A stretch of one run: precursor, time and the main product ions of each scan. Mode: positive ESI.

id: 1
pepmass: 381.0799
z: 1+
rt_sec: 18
peakList:
- [143.0192, 9]
- [155.0192, 8]
- [157.0348, 6]
- [161.0298, 10]
- [173.0300, 10]
- [203.0398, 8]
- [245.0506, 6]
- [261.0483, 23]
- [273.0482, 6]
- [381.0769, 100]

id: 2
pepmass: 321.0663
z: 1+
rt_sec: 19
peakList:
- [155.0190, 5]
- [173.0297, 7]
- [201.0245, 62]
- [213.0246, 20]
- [219.0354, 100]
- [231.0353, 23]
- [237.0464, 3]
- [242.0515, 4]
- [249.0457, 10]
- [261.0470, 4]

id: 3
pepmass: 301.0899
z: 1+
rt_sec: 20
peakList:
- [173.0294, 4]
- [180.9745, 8]
- [198.9856, 100]
- [210.9860, 8]
- [216.9963, 31]
- [221.0508, 3]
- [228.9967, 22]
- [240.9973, 5]
- [259.0027, 3]
- [301.0894, 57]

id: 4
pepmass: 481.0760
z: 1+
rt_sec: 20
peakList:
- [180.9748, 5]
- [198.9860, 56]
- [216.9963, 10]
- [228.9944, 12]
- [240.9971, 16]
- [245.0516, 5]
- [259.0025, 13]
- [282.9986, 7]
- [301.0108, 100]
- [319.0191, 44]

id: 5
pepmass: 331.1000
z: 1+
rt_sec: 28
peakList:
- [123.0440, 10]
- [146.9885, 7]
- [151.0385, 10]
- [173.0123, 11]
- [179.0343, 12]
- [189.0069, 8]
- [191.0223, 9]
- [265.3310, 8]
- [303.0865, 12]
- [331.1006, 100]

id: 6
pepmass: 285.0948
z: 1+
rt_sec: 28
peakList:
- [173.0123, 5]
- [191.0231, 10]
- [193.9107, 4]
- [241.0829, 5]
- [249.1263, 5]
- [249.1596, 4]
- [267.0837, 6]
- [267.1367, 5]
- [267.1700, 5]
- [285.0947, 100]

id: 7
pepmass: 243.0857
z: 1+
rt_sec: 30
peakList:
- [86.0967, 14]
- [111.0442, 10]
- [125.0235, 12]
- [137.0596, 13]
- [155.0703, 10]
- [197.1286, 16]
- [207.0645, 10]
- [225.0755, 10]
- [225.1251, 9]
- [243.0849, 100]

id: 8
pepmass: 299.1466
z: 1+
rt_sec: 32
peakList:
- [63.0947, 2]
- [84.0025, 2]
- [135.8455, 3]
- [191.0344, 12]
- [195.9211, 2]
- [216.9432, 3]
- [257.8593, 3]
- [299.1473, 100]

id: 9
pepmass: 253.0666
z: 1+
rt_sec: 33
peakList:
- [72.0813, 4]
- [139.0505, 7]
- [153.1006, 4]
- [183.0525, 3]
- [189.0061, 3]
- [193.0503, 3]
- [207.0182, 3]
- [235.0593, 4]
- [235.1447, 5]
- [253.0666, 100]

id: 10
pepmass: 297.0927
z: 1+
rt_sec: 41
peakList:
- [195.0605, 3]
- [224.0001, 2]
- [239.0232, 6]
- [253.0013, 2]
- [257.0327, 11]
- [269.0343, 2]
- [275.0427, 3]
- [285.0287, 6]
- [287.0434, 2]
- [297.0926, 100]

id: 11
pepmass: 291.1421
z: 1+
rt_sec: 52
peakList:
- [139.0389, 17]
- [185.0012, 9]
- [259.1155, 100]
- [291.1404, 61]

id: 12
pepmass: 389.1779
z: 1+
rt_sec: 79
peakList:
- [238.1326, 10]
- [239.0228, 17]
- [257.0325, 9]
- [309.8200, 8]
- [389.1794, 100]

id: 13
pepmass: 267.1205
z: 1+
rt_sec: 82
peakList:
- [197.0114, 2]
- [209.0784, 5]
- [221.0123, 4]
- [239.0229, 14]
- [249.1112, 1]
- [257.0334, 11]
- [267.1206, 100]

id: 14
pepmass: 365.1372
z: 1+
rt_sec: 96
peakList:
- [66.0098, 6]
- [83.0866, 7]
- [339.8574, 8]
- [347.1681, 16]
- [365.1357, 100]

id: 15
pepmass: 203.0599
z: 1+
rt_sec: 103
peakList:
- [56.9654, 9]
- [81.0450, 30]
- [157.1415, 4]
- [185.0487, 38]
- [203.0592, 100]

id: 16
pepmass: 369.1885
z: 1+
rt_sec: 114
peakList:
- [60.0435, 5]
- [129.9578, 6]
- [141.9639, 6]
- [155.0893, 6]
- [272.3425, 6]
- [331.1695, 7]
- [369.1896, 100]

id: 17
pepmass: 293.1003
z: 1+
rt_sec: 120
peakList:
- [117.8978, 5]
- [206.0576, 11]
- [221.0807, 14]
- [275.0909, 6]
- [293.1000, 100]

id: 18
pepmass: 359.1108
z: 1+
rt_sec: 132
peakList:
- [63.9135, 4]
- [114.9651, 4]
- [162.0289, 13]
- [188.1293, 5]
- [359.1110, 100]

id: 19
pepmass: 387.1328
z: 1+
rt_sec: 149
peakList:
- [213.0435, 24]
- [231.0544, 100]
- [249.0648, 37]
- [254.0703, 4]
- [387.1326, 32]

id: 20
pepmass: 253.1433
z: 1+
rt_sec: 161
peakList:
- [81.0702, 15]
- [93.0699, 16]
- [109.0650, 22]
- [121.0649, 49]
- [147.1168, 16]
- [189.1275, 19]
- [199.1118, 27]
- [217.1225, 70]
- [235.1329, 40]
- [253.1418, 100]

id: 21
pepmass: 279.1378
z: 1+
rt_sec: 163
peakList:
- [199.0760, 5]
- [211.0755, 9]
- [219.0818, 6]
- [223.0761, 10]
- [225.0914, 4]
- [233.0970, 6]
- [237.0914, 30]
- [251.1074, 7]
- [261.1280, 32]
- [279.1415, 100]

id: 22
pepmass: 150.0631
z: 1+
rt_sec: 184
peakList:
- [105.0334, 22]
- [106.0366, 75]
- [150.0628, 100]

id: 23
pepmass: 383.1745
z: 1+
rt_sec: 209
peakList:
- [123.0417, 9]
- [203.0956, 20]
- [211.0632, 4]
- [221.1061, 8]
- [229.0751, 50]
- [247.0856, 100]
- [265.0957, 7]

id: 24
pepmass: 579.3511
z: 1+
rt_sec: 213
peakList:
- [72.0811, 15]
- [88.9219, 6]
- [89.0599, 9]
- [196.1474, 6]
- [294.7854, 5]
- [463.2722, 14]
- [550.6023, 6]
- [579.3536, 100]

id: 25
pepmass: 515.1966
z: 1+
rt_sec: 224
peakList:
- [133.0176, 9]
- [151.0277, 9]
- [179.0013, 9]
- [191.0594, 14]
- [197.0121, 60]
- [215.0227, 18]
- [261.1106, 19]
- [295.0855, 100]
- [313.0960, 24]
- [399.1099, 8]

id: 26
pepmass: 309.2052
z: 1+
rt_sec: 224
peakList:
- [71.0495, 12]
- [99.0441, 41]
- [109.0648, 14]
- [127.1118, 25]
- [163.1117, 12]
- [205.1224, 74]
- [223.1330, 53]
- [273.1848, 15]
- [291.1955, 45]
- [309.2041, 100]

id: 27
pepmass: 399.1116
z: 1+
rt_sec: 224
peakList:
- [107.0493, 7]
- [168.1019, 23]
- [179.0014, 18]
- [197.0122, 100]
- [215.0226, 38]
- [275.1745, 6]
- [293.1857, 9]
- [295.0858, 23]
- [313.0955, 6]
- [399.1107, 47]

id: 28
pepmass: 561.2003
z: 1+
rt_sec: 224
peakList:
- [179.0018, 7]
- [197.0122, 40]
- [215.0227, 19]
- [295.0859, 38]
- [313.0958, 12]
- [323.0805, 100]
- [341.0909, 10]

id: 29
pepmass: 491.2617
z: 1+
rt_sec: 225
peakList:
- [95.0850, 7]
- [162.9798, 7]
- [165.0912, 11]
- [167.0192, 6]
- [191.0839, 7]
- [191.1036, 8]
- [257.8409, 7]
- [335.1833, 12]
- [473.2498, 8]
- [491.2577, 100]

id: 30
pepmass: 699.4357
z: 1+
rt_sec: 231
peakList:
- [229.0751, 10]
- [247.0854, 5]
- [269.1062, 10]
- [287.1173, 4]
- [333.1737, 6]
- [351.1847, 11]
- [369.1953, 100]
- [387.2058, 29]

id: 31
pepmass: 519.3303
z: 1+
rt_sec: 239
peakList:
- [95.0859, 7]
- [105.0697, 9]
- [107.0855, 9]
- [121.1012, 7]
- [125.0962, 7]
- [127.1120, 9]
- [251.1249, 6]
- [363.2148, 11]
- [368.0421, 7]
- [519.3283, 100]

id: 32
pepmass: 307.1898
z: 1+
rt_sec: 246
peakList:
- [71.0861, 6]
- [81.0702, 6]
- [99.0806, 6]
- [107.0855, 7]
- [191.1066, 6]
- [193.1226, 15]
- [261.1849, 6]
- [271.1712, 6]
- [289.1808, 18]
- [307.1888, 100]

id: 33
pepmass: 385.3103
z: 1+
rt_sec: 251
peakList:
- [81.0702, 30]
- [83.0858, 23]
- [85.0286, 22]
- [95.0857, 31]
- [105.0337, 48]
- [107.0856, 25]
- [123.1169, 26]
- [145.1012, 24]
- [149.0599, 82]
- [385.3133, 100]

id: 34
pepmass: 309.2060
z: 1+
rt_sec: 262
peakList:
- [81.0702, 21]
- [93.0701, 15]
- [95.0857, 17]
- [163.0392, 27]
- [175.1116, 15]
- [193.1228, 16]
- [251.0705, 17]
- [273.1854, 48]
- [291.1956, 63]
- [309.2038, 100]

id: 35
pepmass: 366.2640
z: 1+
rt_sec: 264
peakList:
- [60.0813, 18]
- [67.0547, 8]
- [81.0703, 10]
- [85.0286, 100]
- [93.0701, 9]
- [95.0857, 7]
- [107.0858, 8]
- [121.1012, 10]
- [163.1482, 10]
- [366.2666, 62]

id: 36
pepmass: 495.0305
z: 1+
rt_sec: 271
peakList:
- [131.0493, 7]
- [221.0603, 7]
- [234.0680, 12]
- [246.9254, 22]
- [249.0552, 9]
- [262.0629, 18]
- [304.9310, 100]
- [307.0609, 5]
- [308.0684, 15]
- [477.0200, 15]

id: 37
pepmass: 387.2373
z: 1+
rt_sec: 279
peakList:
- [55.0548, 41]
- [79.0545, 22]
- [81.0701, 15]
- [83.0858, 35]
- [97.1013, 99]
- [107.0856, 35]
- [125.0962, 100]
- [143.1069, 15]
- [189.1123, 69]
- [387.2415, 52]

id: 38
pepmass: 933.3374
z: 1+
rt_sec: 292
peakList:
- [149.0598, 54]
- [197.0121, 43]
- [215.0242, 18]
- [267.0544, 37]
- [285.0642, 18]
- [327.0539, 17]
- [371.0807, 47]
- [451.0368, 61]
- [469.0473, 42]
- [619.2260, 100]

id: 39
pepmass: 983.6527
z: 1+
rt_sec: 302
peakList:
- [337.2053, 11]
- [355.2164, 78]
- [373.2268, 100]
- [391.2347, 6]
- [628.0364, 6]
- [671.4766, 22]

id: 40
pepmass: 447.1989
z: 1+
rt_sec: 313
peakList:
- [69.0703, 4]
- [95.0856, 4]
- [107.0856, 4]
- [365.1453, 7]
- [383.1558, 13]
- [401.1671, 90]
- [419.1779, 100]
- [424.1859, 5]
- [437.1881, 12]
- [442.1913, 7]

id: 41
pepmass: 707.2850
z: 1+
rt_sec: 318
peakList:
- [105.0336, 68]
- [163.0755, 27]
- [197.0125, 5]
- [365.1361, 100]
- [401.1667, 12]
- [419.1750, 6]
- [707.2938, 19]

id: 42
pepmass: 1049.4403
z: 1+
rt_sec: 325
peakList:
- [59.0498, 10]
- [99.0806, 12]
- [105.0335, 100]
- [163.0754, 71]
- [197.0131, 17]
- [215.0227, 11]
- [401.1679, 38]
- [419.1799, 18]
- [585.2574, 16]
- [707.2918, 40]

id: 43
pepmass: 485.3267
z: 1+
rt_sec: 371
peakList:
- [57.0702, 6]
- [81.0699, 5]
- [89.0596, 6]
- [95.0857, 15]
- [109.1016, 8]
- [119.0857, 5]
- [219.1018, 8]
- [439.3200, 49]
- [467.3145, 10]
- [485.3215, 100]

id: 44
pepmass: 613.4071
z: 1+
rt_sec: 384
peakList:
- [57.0705, 8]
- [71.0860, 10]
- [79.0841, 6]
- [81.0699, 7]
- [85.1015, 8]
- [89.0599, 20]
- [133.0858, 12]
- [293.7408, 7]
- [430.6563, 9]
- [613.4109, 100]

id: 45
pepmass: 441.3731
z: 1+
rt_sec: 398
peakList:
- [69.0703, 47]
- [81.0702, 48]
- [95.0857, 100]
- [107.0856, 58]
- [109.1014, 91]
- [119.0854, 39]
- [121.1011, 61]
- [123.1168, 64]
- [133.1009, 43]
- [191.1802, 39]

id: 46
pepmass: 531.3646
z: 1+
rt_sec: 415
peakList:
- [91.9043, 9]
- [195.0992, 21]
- [199.1341, 10]
- [219.0995, 12]
- [251.1261, 8]
- [337.2753, 6]
- [354.2724, 5]
- [359.4174, 6]
- [440.6779, 8]
- [531.3648, 100]

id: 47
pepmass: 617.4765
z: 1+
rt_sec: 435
peakList:
- [72.0812, 13]
- [80.0907, 5]
- [91.9030, 6]
- [317.2094, 5]
- [319.2243, 42]
- [321.2384, 7]
- [333.1673, 23]
- [335.2195, 43]
- [337.2362, 9]
- [617.4788, 100]

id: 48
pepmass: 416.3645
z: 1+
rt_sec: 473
peakList:
- [150.0678, 25]
- [151.0755, 100]
- [152.0835, 11]
- [164.0829, 3]
- [177.0908, 5]
- [191.1068, 28]
- [416.3651, 91]

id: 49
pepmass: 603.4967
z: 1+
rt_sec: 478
peakList:
- [58.9240, 5]
- [91.9057, 10]
- [109.1410, 6]
- [221.2443, 7]
- [305.0860, 7]
- [305.7747, 7]
- [319.1877, 78]
- [321.2406, 23]
- [470.1700, 7]
- [603.4976, 100]

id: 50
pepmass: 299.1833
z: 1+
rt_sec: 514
peakList:
- [91.9040, 12]
- [95.8766, 6]
- [217.8817, 6]
- [253.1785, 11]
- [299.1836, 100]

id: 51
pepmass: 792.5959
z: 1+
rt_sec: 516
peakList:
- [58.0731, 6]
- [59.0499, 6]
- [81.8834, 8]
- [91.9031, 16]
- [202.1472, 7]
- [239.7421, 11]
- [589.3109, 8]
- [778.1696, 9]
- [792.5979, 100]

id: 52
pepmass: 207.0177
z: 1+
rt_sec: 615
peakList:
- [115.9641, 100]
- [116.9719, 6]
- [133.9746, 44]
- [156.9907, 6]
- [165.9910, 9]
- [184.0016, 17]

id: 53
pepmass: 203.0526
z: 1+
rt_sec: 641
peakList:
- [51.0804, 5]
- [67.9531, 7]
- [140.8761, 7]
- [192.9108, 12]
- [203.0526, 100]

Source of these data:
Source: Homo sapiens
MS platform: Q Exactive
Material: feces swab
Clinical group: Staphylococcus aureus device infection
Extract: ethanol-water (9:1)
Time: day 14
Method: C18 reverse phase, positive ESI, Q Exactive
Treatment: bacteriophage therapy with antibiotics
Title: Bacteriophage
